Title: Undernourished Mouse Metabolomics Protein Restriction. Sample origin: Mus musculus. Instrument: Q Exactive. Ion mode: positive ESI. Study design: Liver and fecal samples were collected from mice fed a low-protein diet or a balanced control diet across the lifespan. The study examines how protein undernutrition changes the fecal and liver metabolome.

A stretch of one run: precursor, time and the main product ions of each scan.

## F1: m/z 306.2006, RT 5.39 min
+, ≤ 5 %: 180.1068,135.9305,108.8665,95.0886,79.0563. ++, 5–30 %: 229.1482,155.9417,111.0839,101.0629,98.0389,97.0678,83.0883,71.0512,69.0720,67.0563,59.0511,57.0353,55.0562. +++, > 30 %: 113.0630.

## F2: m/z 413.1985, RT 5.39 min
+, ≤ 5 %: 167.2143,105.8619. ++, 5–30 %: 288.1781,288.1321,287.1716,270.1659,191.1124,189.0968,181.0454,178.0676,177.0951,164.0878,162.0726,152.0847,150.1041,150.0724,149.1009,135.0843,123.0842,123.0473,109.1044,95.0882,81.0724,69.0721,67.0563. +++, > 30 %: 413.1995,151.0800,126.0257.

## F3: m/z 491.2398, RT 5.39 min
+, ≤ 5 %: 154.0037,95.0885,67.0563. ++, 5–30 %: 491.2387,402.1879,189.1692,120.0150,119.0892,105.0731,93.0726,91.0570,81.0723,79.0565,70.0309. +++, > 30 %: 88.0419.

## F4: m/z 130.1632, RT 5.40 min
+, ≤ 5 %: 85.0675,84.0834. ++, 5–30 %: 113.9672,87.0067,78.0011,74.0986,74.0259,57.0718. +++, > 30 %: 130.1630,88.1147.

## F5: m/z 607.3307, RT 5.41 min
+, ≤ 5 %: 515.3921. ++, 5–30 %: 482.2420,287.1477,164.0755,138.0953,124.0796,120.0842. +++, > 30 %: 303.1790,180.1073.

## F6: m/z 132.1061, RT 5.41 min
+, ≤ 5 %: 115.9675. ++, 5–30 %: 98.0100,97.0125,89.0045,88.0069,69.0720. +++, > 30 %: 86.0990.

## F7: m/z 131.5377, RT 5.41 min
+, ≤ 5 %: 69.0721. ++, 5–30 %: 115.9676,97.0124. +++, > 30 %: 88.0069,86.0990.

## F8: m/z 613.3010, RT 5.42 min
++, 5–30 %: 516.3135,319.2515,227.1853,227.1499,213.1702,211.1544,209.1388,208.0702,199.1543,185.1381,183.1225,171.1220,159.1218,157.1058,145.1055,133.1050,119.0893,109.1045,107.0888,105.0731,95.0883,93.0727,81.0722. +++, > 30 %: 498.3028,480.2921,462.2808,337.2623,126.0258.

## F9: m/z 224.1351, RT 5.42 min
+, ≤ 5 %: 159.9739,113.9671. ++, 5–30 %: 121.0685,119.0527,95.0520,91.0570,79.0566,60.0827,58.0671. +++, > 30 %: 224.1347,165.0596,93.0727.

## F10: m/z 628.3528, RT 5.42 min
+, ≤ 5 %: 175.0898,175.0669,162.0821. ++, 5–30 %: 202.1151,201.1068,200.0990,150.0821,107.0886,93.0725,83.0516,81.0725,55.0562. +++, > 30 %: 628.3513,302.2065,284.1953,192.0938,174.0826.

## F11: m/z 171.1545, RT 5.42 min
+, ≤ 5 %: 107.0892. ++, 5–30 %: 148.9812,130.9703,125.0997,111.0839,89.9423,55.0561. +++, > 30 %: 171.1542,89.0736,83.0880,72.0465.

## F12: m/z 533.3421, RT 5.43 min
++, 5–30 %: 498.3032,337.2621,319.2518,213.1699,209.1393,208.0695,199.1541,185.1380,173.1377,161.1371,159.1216,157.1058,147.1210,145.1056,143.0900,133.1049,131.0892,121.1049,119.0891,108.0149,107.0887,105.0731,95.0882,93.0728,81.0722. +++, > 30 %: 480.2919,462.2807,126.0257.

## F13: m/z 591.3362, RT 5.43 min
++, 5–30 %: 466.2469,343.1329,225.1450,211.1295,180.1077,164.0757,136.0796. +++, > 30 %: 591.3341,343.1750.

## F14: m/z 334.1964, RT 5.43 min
++, 5–30 %: 334.1952,171.1066,169.0905,149.0641,141.0955,137.1004,131.0743,123.0843,115.0788,111.0837,111.0476,109.0681,101.0628,99.0470,95.0882,93.0726,91.0569,85.0671,81.0723,79.0567,73.0670,67.0564,59.0511,57.0354,55.0561. +++, > 30 %: 113.0631,97.0677,69.0720.

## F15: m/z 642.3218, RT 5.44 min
+, ≤ 5 %: 445.8467,299.2721,278.7929,181.0556,167.0746,127.0928,120.0849,106.0676. ++, 5–30 %: 642.3254,517.2360,499.2300,188.0756,180.1069,166.0909,132.0852,112.0428. +++, > 30 %: 206.0873,162.0961.

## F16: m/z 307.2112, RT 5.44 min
++, 5–30 %: 307.2104,247.1875,164.1120,126.0953,83.0880,55.0562. +++, > 30 %: 182.1230,122.1001.

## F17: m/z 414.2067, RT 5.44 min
++, 5–30 %: 289.1880,276.1354,271.1774,264.1343,191.1127,126.0258,123.0844,95.0884,69.0719. +++, > 30 %: 151.0799.

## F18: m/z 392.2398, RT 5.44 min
++, 5–30 %: 169.0909,137.1004,131.0742,127.0792,121.1048,115.0789,111.0838,111.0473,109.1046,107.0886,105.0733,95.0520,93.0725,79.0567,71.0514,69.0720,67.0564,59.0510,57.0355. +++, > 30 %: 123.0839,113.0631,109.0680,101.0629,99.0469,97.0677,95.0885,81.0723,55.0562.

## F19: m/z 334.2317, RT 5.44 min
++, 5–30 %: 169.0913,149.0641,141.0952,131.0744,125.0636,123.0843,115.0787,111.0837,111.0475,99.0470,95.0884,95.0519,93.0727,91.0567,85.0673,81.0726,79.0566,73.0669,71.0513,67.0564,59.0511,57.0355,55.0562. +++, > 30 %: 113.0631,109.0682,101.0628,97.0677,69.0721.

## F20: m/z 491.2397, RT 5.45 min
+, ≤ 5 %: 133.1050. ++, 5–30 %: 491.2379,402.1885,120.0151,119.0891,105.0733,93.0729,91.0570,81.0724,79.0566,70.0310. +++, > 30 %: 88.0419.

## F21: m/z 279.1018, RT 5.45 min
+, ≤ 5 %: 215.9264,161.1010,137.1561,129.0377,121.0328,97.0676,57.0719. ++, 5–30 %: 173.0565. +++, > 30 %: 279.1016,219.0635,201.0525,149.0278.

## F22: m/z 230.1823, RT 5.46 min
+, ≤ 5 %: 95.0885,83.0878. ++, 5–30 %: 213.1555,177.1328,149.1370,119.0893,111.0837,109.1043,107.0888,93.0729. +++, > 30 %: 195.1438,137.1001,121.1049.

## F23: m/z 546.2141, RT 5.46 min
++, 5–30 %: 267.0941,127.0427,69.0356. +++, > 30 %: 107.0524,105.0367.

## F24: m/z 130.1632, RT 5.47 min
+, ≤ 5 %: 113.9673,96.0123,86.0990,85.0675,84.0468,78.0012,71.0514. ++, 5–30 %: 87.0067,84.0834,74.0985,74.0259,57.0718. +++, > 30 %: 130.1630,88.1147.

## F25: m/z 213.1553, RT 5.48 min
++, 5–30 %: 159.1206,155.1113,153.1313,135.1209,119.0891,115.0789,111.0839,109.0681,107.0889,97.0674,95.0882,95.0521,93.0727,91.0572,88.0782,85.0672,83.0880,81.0723,69.0720,69.0355,67.0564,57.0356. +++, > 30 %: 195.1439,177.1324,149.1371,137.1004,121.1048,109.1044.

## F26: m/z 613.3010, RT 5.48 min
++, 5–30 %: 516.3143,319.2512,227.1499,213.1700,211.1542,209.1386,208.0698,199.1539,185.1380,183.1225,171.1217,159.1214,157.1060,145.1056,133.1052,131.0894,119.0893,107.0887,105.0730,95.0883,93.0727,81.0723,55.0560. +++, > 30 %: 498.3027,480.2916,462.2805,337.2620,126.0257.

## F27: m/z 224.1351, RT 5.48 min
+, ≤ 5 %: 155.9795,105.0476,103.0573,95.0518,77.0407,53.0404. ++, 5–30 %: 121.0684,119.0527,113.9672,91.0570,79.0566,60.0827,58.0671. +++, > 30 %: 224.1347,165.0596,93.0727.

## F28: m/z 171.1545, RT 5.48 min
+, ≤ 5 %: 97.0677,69.0718. ++, 5–30 %: 148.9816,125.1000,113.0632,111.0835,107.0891,83.0879,55.0562. +++, > 30 %: 171.1544,89.0736,72.0466.

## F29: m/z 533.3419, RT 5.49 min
++, 5–30 %: 498.3023,319.2508,227.1848,227.1496,213.1699,211.1541,209.1386,208.0698,199.1538,185.1377,183.1223,171.1221,161.1370,159.1215,157.1060,147.1211,145.1053,133.1051,131.0894,119.0891,107.0888,105.0730,95.0882,81.0723. +++, > 30 %: 480.2916,462.2804,337.2621,126.0257.

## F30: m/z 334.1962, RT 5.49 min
++, 5–30 %: 334.1951,171.1064,169.0912,149.0641,137.1005,123.0842,115.0788,111.0837,111.0476,109.0679,99.0469,93.0726,91.0569,85.0673,81.0723,79.0565,73.0669,71.0513,69.0720,67.0563,59.0511,57.0354,55.0561. +++, > 30 %: 131.0741,113.0630,101.0627,97.0677,95.0883.

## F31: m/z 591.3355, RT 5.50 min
+, ≤ 5 %: 180.1065. ++, 5–30 %: 467.2538,466.2457,299.1481,225.1454,211.1291,164.0754,136.0797. +++, > 30 %: 591.3347,343.1750.

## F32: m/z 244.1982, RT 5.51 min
+, ≤ 5 %: 198.1911,97.0675. ++, 5–30 %: 180.1800,163.1530,121.1046,111.0838,107.0887,97.1042,95.0883,93.0728,83.0879,81.0723,79.0564,69.0719,67.0564,57.0718,55.0561. +++, > 30 %: 226.1866.

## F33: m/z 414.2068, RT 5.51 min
+, ≤ 5 %: 414.2024,81.0723,69.0720. ++, 5–30 %: 289.1877,271.1773,264.1342,191.1120,123.0838,95.0886. +++, > 30 %: 151.0798,126.0256.

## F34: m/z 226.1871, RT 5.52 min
++, 5–30 %: 198.1909,181.1637,173.1376,163.1531,143.9634,140.9997,139.9923,132.9706,121.1049,115.9673,114.9597,107.0888,97.1040,97.0676,95.0883,93.0726,83.0880,81.0723,79.0566,69.0720,67.0564,57.0718,55.0562. +++, > 30 %: 226.1867,180.1800,161.9744,117.9834,116.9754.

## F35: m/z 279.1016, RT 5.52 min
+, ≤ 5 %: 121.0315,91.0568,81.0722. ++, 5–30 %: 201.0525,173.0570. +++, > 30 %: 279.1015,219.0633,149.0279.

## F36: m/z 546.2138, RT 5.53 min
++, 5–30 %: 249.0830,127.0426,69.0356. +++, > 30 %: 267.0941,107.0523,105.0366.

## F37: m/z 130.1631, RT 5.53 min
+, ≤ 5 %: 113.9670,86.0990,86.0088,85.0674,84.0834,78.0009. ++, 5–30 %: 87.0066,74.0987,74.0259,57.0717. +++, > 30 %: 130.1630,88.1147.

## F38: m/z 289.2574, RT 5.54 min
+, ≤ 5 %: 51.9906,51.8939. ++, 5–30 %: 244.1988,180.1799,175.8407,163.1541,95.0886,93.0726,92.1240,90.9532,83.0879. +++, > 30 %: 226.1864.

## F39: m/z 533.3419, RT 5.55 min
++, 5–30 %: 498.3040,337.2622,319.2509,227.1852,227.1494,213.1703,209.1388,208.0701,199.1540,185.1381,183.1226,171.1219,159.1215,157.1057,147.1212,145.1056,133.1051,131.0896,119.0893,109.1046,107.0887,105.0730,95.0883,93.0728,81.0722. +++, > 30 %: 480.2919,462.2805,126.0257.

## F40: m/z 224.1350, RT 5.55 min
+, ≤ 5 %: 155.9788,141.9627,105.0477,103.0576. ++, 5–30 %: 121.0685,119.0527,113.9670,95.0519,91.0570,79.0565,60.0827,58.0670. +++, > 30 %: 224.1347,165.0597,93.0726.

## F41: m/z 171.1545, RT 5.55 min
+, ≤ 5 %: 130.9702. ++, 5–30 %: 148.9820,111.0840,55.0562. +++, > 30 %: 171.1543,89.0736,83.0879,72.0465.

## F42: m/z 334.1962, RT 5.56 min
++, 5–30 %: 334.1964,171.1066,169.0914,149.0646,131.0742,125.0636,123.0841,115.0786,111.0838,111.0472,109.0679,99.0471,93.0726,91.0569,85.0673,81.0724,79.0565,73.0668,71.0512,67.0564,59.0510,57.0355,55.0562. +++, > 30 %: 113.0632,101.0627,97.0677,95.0882,69.0720.

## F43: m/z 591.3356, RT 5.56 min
+, ≤ 5 %: 466.2472,299.1493,283.1548. ++, 5–30 %: 211.1285,180.1071,164.0757,136.0798. +++, > 30 %: 591.3344,343.1750.

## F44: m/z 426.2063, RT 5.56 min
+, ≤ 5 %: 273.1932,208.0697,151.0798,97.1040,93.0726. ++, 5–30 %: 426.2059,283.1776,205.1285,203.1123,189.0962,177.0961,149.1006,137.1005,126.0257,121.1048,109.1045,107.0888,81.0722,55.0561. +++, > 30 %: 301.1886,165.0960.

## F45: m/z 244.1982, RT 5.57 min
+, ≤ 5 %: 97.0676,79.0563. ++, 5–30 %: 180.1800,163.1530,121.1049,107.0888,97.1041,95.0884,93.0728,83.0879,81.0723,69.0720,67.0563,57.0718,55.0561. +++, > 30 %: 226.1868.

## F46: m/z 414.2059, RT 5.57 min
+, ≤ 5 %: 414.2063,276.1349,264.1337. ++, 5–30 %: 289.1888,271.1772,191.1123,126.0258,123.1203,123.0839,95.0884,69.0719. +++, > 30 %: 151.0798.

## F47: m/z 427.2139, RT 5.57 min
+, ≤ 5 %: 191.1120,176.0891,69.0720. ++, 5–30 %: 302.1950,301.1877,205.1282,203.1127,166.0995,164.0882,137.0999,136.0924,126.0259,109.1046. +++, > 30 %: 427.2136,165.0959.

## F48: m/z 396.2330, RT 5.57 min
+, ≤ 5 %: 386.2164,314.2204,198.0962,90.0402,55.0559. ++, 5–30 %: 273.1391,271.1774,271.1280,246.1602,227.1330,226.1294,213.1162,212.1131,194.1596,191.1115,182.1591,124.0794,123.0841,120.0846,112.0788,95.0883,93.0723,84.0828,81.0723. +++, > 30 %: 332.2313,272.1332,151.0798,108.0510.

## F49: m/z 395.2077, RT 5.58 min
+, ≤ 5 %: 255.0966,121.0924,79.0567. ++, 5–30 %: 270.1206,254.1261,198.0971,124.0795,120.0843,107.0522,96.0835. +++, > 30 %: 395.2079,272.1361,271.1281,226.1293,212.1134.

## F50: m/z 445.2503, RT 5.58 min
+, ≤ 5 %: 109.1044,81.0724. ++, 5–30 %: 428.2230,276.1334,137.1002. +++, > 30 %: 165.0959.

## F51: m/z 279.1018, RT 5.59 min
+, ≤ 5 %: 171.0412,124.0910,101.9450. ++, 5–30 %: 201.0523,173.0564. +++, > 30 %: 279.1015,219.0632,149.0278.
